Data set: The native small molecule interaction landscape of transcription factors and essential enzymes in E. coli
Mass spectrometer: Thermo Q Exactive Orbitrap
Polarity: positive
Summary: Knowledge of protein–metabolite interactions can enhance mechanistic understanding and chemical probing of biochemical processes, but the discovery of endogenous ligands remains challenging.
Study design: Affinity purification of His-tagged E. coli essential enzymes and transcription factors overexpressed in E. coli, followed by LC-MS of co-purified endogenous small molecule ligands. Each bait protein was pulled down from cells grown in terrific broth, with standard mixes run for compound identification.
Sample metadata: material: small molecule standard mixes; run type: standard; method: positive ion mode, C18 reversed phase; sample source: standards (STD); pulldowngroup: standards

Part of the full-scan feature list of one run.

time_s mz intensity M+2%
181 211.028 2.6e5 -
181 275.016 2.2e5 -
181 338.909 2.2e5 -
181 194.974 2.0e5 -
181 240.008 1.9e5 -
181 299.002 1.8e5 -
181 328.990 1.8e5 -
181 358.915 1.8e5 -
181 360.926 1.7e5 -
181 272.988 1.7e5 -
181 225.993 1.6e5 -
181 160.991 1.5e5 -
181 206.995 1.4e5 -
181 306.921 1.4e5 -
181 357.944 1.2e5 -
181 328.954 1.2e5 -
181 211.018 1.2e5 -
181 410.868 1.1e5 -
181 293.027 1.1e5 -
181 400.908 1.1e5 -
181 374.941 1.0e5 -
181 440.866 9.4e4 -
181 289.031 9.3e4 -
181 350.929 9.2e4 -
181 195.050 8.8e4 -
181 320.899 8.2e4 -
181 239.021 7.4e4 -
181 193.017 7.0e4 -
181 213.061 6.4e4 -
181 370.951 5.9e4 -
181 326.995 5.2e4 -
181 257.060 4.6e4 -
182 345.092 1.9e5 -
182 248.201 7.1e4 -
183 359.001 3.4e5 -
183 350.948 3.1e5 -
183 398.946 3.0e5 -
183 319.042 2.9e5 -
183 327.054 2.2e5 -
183 366.920 2.1e5 -
183 382.935 1.8e5 -
183 371.080 1.7e5 -
183 256.966 1.7e5 -
183 344.985 1.6e5 -
183 209.026 1.6e5 -
183 460.962 1.6e5 -
183 237.021 1.5e5 -
183 284.035 1.5e5 -
183 241.065 1.4e5 -
183 374.902 1.3e5 -
183 195.011 1.2e5 -
183 333.057 1.0e5 -
183 241.038 1.0e5 -
183 237.005 8.8e4 -
183 388.919 5.0e4 -
183 447.093 5.0e4 -
183 311.058 4.0e4 -
183 345.064 4.0e4 -
184 269.033 2.4e5 -
184 179.070 2.2e5 -
184 368.958 1.9e5 -
184 318.191 1.7e5 -
184 297.006 1.0e5 -
184 270.991 9.3e4 -
184 281.011 5.4e4 -
185 463.124 1.8e5 -
185 809.032 1.7e5 -
185 192.980 1.0e5 -
185 661.106 1.0e5 -
185 377.081 8.9e4 -
185 273.167 6.2e4 -
185 429.117 5.7e4 -
185 373.059 5.0e4 -
185 288.181 4.8e4 -
185 181.086 4.5e4 -
185 445.062 4.3e4 -
185 280.927 3.6e4 -
186 428.134 3.3e5 -
186 427.051 2.5e5 -
186 345.006 1.5e5 -
186 196.990 5.7e4 -
186 275.022 5.6e4 -
186 399.074 5.0e4 -
186 379.084 3.9e4 -
186 417.085 3.8e4 -
187 253.000 3.4e5 -
187 257.024 3.2e5 -
187 391.012 3.2e5 -
187 269.011 3.0e5 -
187 271.013 2.4e5 -
187 356.949 2.4e5 -
187 287.022 2.3e5 -
187 226.964 2.2e5 -
187 243.018 2.1e5 -
187 385.902 2.1e5 -
187 388.975 2.0e5 -
187 321.022 2.0e5 -
187 250.964 1.9e5 -
187 271.998 1.9e5 -
187 242.995 1.8e5 -
187 267.967 1.8e5 -
187 222.969 1.7e5 -
187 361.050 1.7e5 -
187 282.990 1.5e5 -
187 370.964 1.5e5 -
187 229.029 1.3e5 -
187 208.097 1.2e5 -
187 307.006 1.2e5 -
187 228.980 1.1e5 -
187 374.959 1.1e5 -
187 384.915 1.1e5 -
187 286.985 1.0e5 -
187 271.039 9.7e4 -
187 263.058 9.5e4 -
187 215.001 9.4e4 -
187 373.001 9.2e4 -
187 352.926 8.5e4 -
187 277.019 8.4e4 -
187 208.974 8.3e4 -
187 286.014 7.1e4 -
187 213.034 7.1e4 -
187 390.004 6.9e4 -
187 406.931 6.8e4 -
187 420.947 6.0e4 -
187 351.017 5.5e4 -
187 237.025 5.4e4 -
187 340.977 5.3e4 -
187 399.918 5.3e4 -
187 337.163 4.8e4 -
187 295.027 4.6e4 -
187 376.233 4.0e4 -
188 169.050 3.3e5 -
188 182.974 2.9e5 -
188 368.900 2.7e5 -
188 400.926 2.0e5 -
188 179.950 1.7e5 -
188 200.985 1.2e5 -
188 257.011 1.1e5 -
188 151.039 1.1e5 -
188 370.938 8.2e4 -
188 166.979 7.6e4 -
188 388.994 7.0e4 -
188 181.050 7.0e4 -
188 456.874 6.5e4 -
188 283.026 6.4e4 -
188 257.033 6.2e4 -
188 298.986 5.8e4 -
188 238.985 5.7e4 -
188 263.996 5.7e4 -
188 258.955 5.7e4 -
188 342.943 5.2e4 -
188 367.892 4.4e4 -
188 293.136 3.7e4 -
189 231.970 3.8e4 -
189 346.913 3.5e4 -
191 311.022 2.8e5 -
191 266.981 8.9e4 -
191 256.100 4.6e4 -
191 413.267 2.9e4 -
192 302.820 2.9e4 -
193 442.938 3.0e5 -
193 265.070 3.0e5 -
193 359.057 2.6e5 -
193 460.948 2.5e5 -
193 411.074 2.5e5 -
193 447.167 2.3e5 -
193 332.984 1.8e5 -
193 258.134 1.4e5 -
193 244.085 1.2e5 -
193 448.998 1.1e5 -
193 213.112 8.3e4 -
193 315.018 7.1e4 -
193 463.013 7.0e4 -
193 257.048 6.0e4 -
193 254.925 4.9e4 -
193 272.866 3.1e4 -
193 365.158 2.8e4 -
194 263.107 3.5e5 -
194 195.138 3.0e5 -
194 548.876 2.6e5 -
194 345.051 2.5e5 -
194 573.040 2.3e5 -
194 431.136 2.2e5 -
194 299.022 2.2e5 -
194 227.059 2.1e5 -
194 232.979 2.0e5 -
194 321.046 2.0e5 -
194 259.047 1.9e5 -
194 265.989 1.7e5 -
194 211.094 1.7e5 -
194 203.128 1.5e5 -
194 344.995 1.4e5 -
194 552.978 1.3e5 -
194 310.915 1.2e5 -
194 323.020 1.2e5 -
194 331.062 1.2e5 -
194 374.983 1.2e5 -
194 309.058 1.1e5 -
194 249.091 1.1e5 -
194 335.037 1.1e5 -
